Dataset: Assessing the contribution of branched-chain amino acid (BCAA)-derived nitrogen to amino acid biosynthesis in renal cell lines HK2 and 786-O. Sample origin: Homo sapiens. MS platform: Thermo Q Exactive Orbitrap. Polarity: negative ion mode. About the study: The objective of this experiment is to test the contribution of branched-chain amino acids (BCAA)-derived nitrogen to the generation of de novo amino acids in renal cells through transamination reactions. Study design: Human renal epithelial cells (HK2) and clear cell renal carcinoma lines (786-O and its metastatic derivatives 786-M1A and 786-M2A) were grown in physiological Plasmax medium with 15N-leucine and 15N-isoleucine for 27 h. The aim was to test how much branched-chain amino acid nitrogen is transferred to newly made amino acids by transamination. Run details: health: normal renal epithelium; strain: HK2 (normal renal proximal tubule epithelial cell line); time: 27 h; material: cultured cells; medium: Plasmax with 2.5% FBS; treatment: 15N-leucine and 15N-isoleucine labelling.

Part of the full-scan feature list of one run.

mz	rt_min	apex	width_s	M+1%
198.892	7.47	6.6e4	14	-
199.133	7.47	6.0e4	82	-
135.029	7.49	8.3e5	14	-
135.970	7.49	1.7e5	190	-
213.783	7.49	9.0e4	20	-
167.013	7.49	7.9e4	5	-
168.018	7.52	1.6e5	22	-
183.015	7.52	1.5e5	24	-
227.201	7.52	1.0e5	197	-
202.997	7.52	6.4e4	14	-
211.785	7.52	6.0e4	15	-
335.048	7.54	5.8e5	15	13
215.781	7.54	7.5e4	14	-
284.267	7.54	6.6e4	99	-
132.923	7.54	5.9e4	5	-
230.016	7.54	5.3e4	19	-
182.922	7.54	5.1e4	18	-
116.928	7.56	2.4e5	17	-
165.005	7.56	2.0e5	26	-
94.993	7.56	6.4e4	15	-
226.976	7.56	5.9e4	17	-
182.031	7.58	8.1e5	18	6
224.979	7.58	1.6e5	18	-
152.035	7.60	2.2e5	37	-
166.012	7.60	2.2e5	22	-
177.091	7.60	9.5e4	193	-
139.026	7.60	8.7e4	17	-
357.030	7.60	6.2e4	8	-
228.994	7.60	5.6e4	14	-
114.056	7.62	6.5e5	43	-
189.002	7.62	1.3e5	19	-
167.028	7.62	7.4e4	11	-
220.992	7.62	5.1e4	13	-
121.029	7.64	7.2e5	11	-
180.925	7.64	9.9e4	34	-
76.970	7.66	2.3e5	23	-
246.897	7.66	9.3e4	37	-
174.828	7.66	7.7e4	11	-
286.890	7.66	7.6e4	35	-
132.923	7.66	6.8e4	8	-
219.053	7.69	5.4e4	24	-
213.185	7.71	7.5e4	105	-
352.861	7.71	6.4e4	28	-
219.209	7.71	5.3e4	14	-
85.029	7.73	2.0e5	90	-
243.045	7.73	6.4e4	22	-
183.075	7.73	6.0e4	25	-
94.993	7.73	5.5e4	8	-
165.040	7.75	7.0e5	44	-
138.019	7.75	6.6e5	36	-
285.045	7.75	8.1e4	20	-
76.970	7.77	2.2e5	10	-
203.053	7.79	2.0e5	23	-
95.980	7.81	3.3e5	40	-
244.066	7.81	2.7e5	30	-
160.014	7.81	6.8e4	22	-
371.135	7.81	6.2e4	18	-
260.997	7.83	3.0e5	33	9
152.035	7.83	2.2e5	13	-
80.916	7.83	1.1e5	38	-
103.059	7.88	1.0e5	23	-
244.170	7.88	8.1e4	37	-
219.166	7.88	7.7e4	30	-
94.993	7.88	5.6e4	10	-
164.038	7.90	1.1e5	22	-
172.142	7.90	7.4e4	174	-
76.970	7.92	2.2e5	6	-
163.061	7.94	1.3e5	193	-
219.139	7.94	5.7e4	13	-
84.009	7.96	3.4e5	34	-
154.087	7.96	2.0e5	109	-
253.092	8.00	6.6e4	23	-
219.208	8.02	5.1e4	27	-
138.019	8.05	6.6e5	9	-
192.911	8.07	6.3e4	63	-
394.970	8.07	5.1e4	17	-
121.029	8.09	7.1e5	15	-
95.980	8.09	3.5e5	8	-
267.024	8.09	1.7e5	18	-
132.923	8.09	9.7e4	87	-
116.928	8.11	5.7e5	32	-
144.975	8.11	2.9e5	63	-
221.800	8.11	2.5e5	81	-
225.795	8.11	2.0e5	87	-
107.050	8.11	1.5e5	200	-
289.006	8.11	6.9e4	17	-
138.019	8.13	6.2e5	13	-
78.919	8.13	1.6e5	28	-
173.092	8.13	1.3e5	19	-
330.860	8.13	7.5e4	51	-
125.900	8.15	7.7e5	158	-
96.977	8.15	2.6e5	56	-
332.858	8.15	8.2e4	50	-
127.897	8.17	3.0e5	42	-
95.980	8.19	3.6e5	16	-
223.797	8.21	3.2e5	106	-
146.965	8.26	4.0e5	49	-
90.971	8.26	2.9e5	61	-
171.831	8.28	6.4e5	6	-
183.081	8.28	6.3e5	8	-
136.891	8.28	2.5e5	6	-
173.828	8.28	1.5e5	6	-
170.832	8.28	1.4e5	6	-
246.056	8.28	1.2e5	9	-
146.045	8.28	1.1e5	8	-
168.835	8.28	9.7e4	6	-
94.977	8.28	5.2e4	8	-
78.919	8.30	1.3e5	9	-
138.019	8.32	6.3e5	20	-
98.024	8.32	2.0e5	27	-
184.967	8.32	1.7e5	79	-
277.050	8.32	9.1e4	23	-
127.897	8.34	2.8e5	14	-
252.883	8.34	1.7e5	53	-
254.881	8.34	1.6e5	91	-
206.949	8.37	8.6e4	55	-
377.982	8.37	5.9e4	42	-
196.902	8.37	5.4e4	59	-
227.793	8.39	5.3e4	47	-
275.053	8.41	1.9e5	27	-
206.046	8.41	7.8e4	69	-
80.916	8.43	1.8e5	39	-
131.046	8.43	1.0e5	22	-
280.028	8.43	9.7e4	18	-
312.010	8.43	5.8e4	56	-
195.059	8.43	5.3e4	9	-
95.980	8.45	3.8e5	10	-
272.882	8.45	2.9e5	58	-
294.903	8.45	1.7e5	53	-
310.901	8.45	1.7e5	56	-
78.919	8.45	1.4e5	12	-
312.913	8.45	8.7e4	50	-
219.185	8.45	8.1e4	14	-
369.015	8.45	5.6e4	12	-
400.867	8.47	1.1e5	48	-
302.072	8.47	1.0e5	34	-
268.923	8.47	7.0e4	44	-
174.961	8.47	6.7e4	51	-
222.914	8.47	5.3e4	56	-
121.029	8.52	7.3e5	22	-
178.814	8.52	2.8e5	111	-
94.993	8.52	7.1e4	13	-
195.040	8.52	6.6e4	16	-
94.977	8.52	5.2e4	21	-
334.895	8.54	1.9e5	50	-
197.054	8.54	1.2e5	25	-
154.947	8.56	8.2e5	46	-
162.959	8.56	2.9e5	63	-
76.970	8.56	2.7e5	47	-
176.817	8.56	1.9e5	116	-
188.939	8.56	1.4e5	63	-
140.978	8.56	7.6e4	71	-
228.931	8.58	3.6e5	55	-
195.905	8.58	1.7e5	78	-
180.812	8.58	1.4e5	109	-
219.185	8.58	8.4e4	18	-
94.983	8.58	5.3e4	20	-
89.024	8.60	4.0e5	13	-
96.977	8.60	2.7e5	52	-
313.930	8.60	2.7e5	55	-
349.161	8.60	5.3e4	25	-
80.916	8.62	1.9e5	9	-
85.029	8.62	1.9e5	9	-
155.946	8.62	8.6e4	45	-
292.890	8.62	8.5e4	53	-
139.022	8.62	6.9e4	188	-
195.041	8.62	5.6e4	18	-
90.971	8.65	3.8e5	22	-
216.035	8.65	1.1e5	43	-
211.001	8.65	7.8e4	18	-
211.133	8.65	6.9e4	207	-
219.102	8.65	5.3e4	103	-
117.928	8.67	9.2e4	65	-
219.141	8.67	5.6e4	27	-
258.920	8.67	5.1e4	54	-
84.009	8.69	4.2e5	41	-
239.076	8.71	6.7e4	36	-
457.924	8.71	5.9e4	9	-
138.019	8.73	6.5e5	22	-
214.832	8.73	4.7e5	147	-
216.830	8.73	2.1e5	141	-
285.989	8.73	1.2e5	13	-
351.960	8.73	1.1e5	14	-
202.032	8.75	1.2e5	18	-
203.028	8.77	6.6e5	11	-
245.996	8.77	1.8e5	13	-
303.054	8.77	1.3e5	10	-
180.025	8.77	1.0e5	13	-
409.018	8.77	7.2e4	11	-
176.009	8.77	6.2e4	14	-
300.129	8.80	2.0e5	15	-
358.135	8.80	1.3e5	14	-
118.037	8.80	1.3e5	15	-
167.057	8.80	1.1e5	188	-
118.062	8.80	9.0e4	6	-
281.072	8.80	8.9e4	10	-
387.036	8.80	7.1e4	9	-
528.076	8.80	6.6e4	5	-
105.936	8.82	3.5e5	27	-
118.046	8.82	2.4e5	9	-
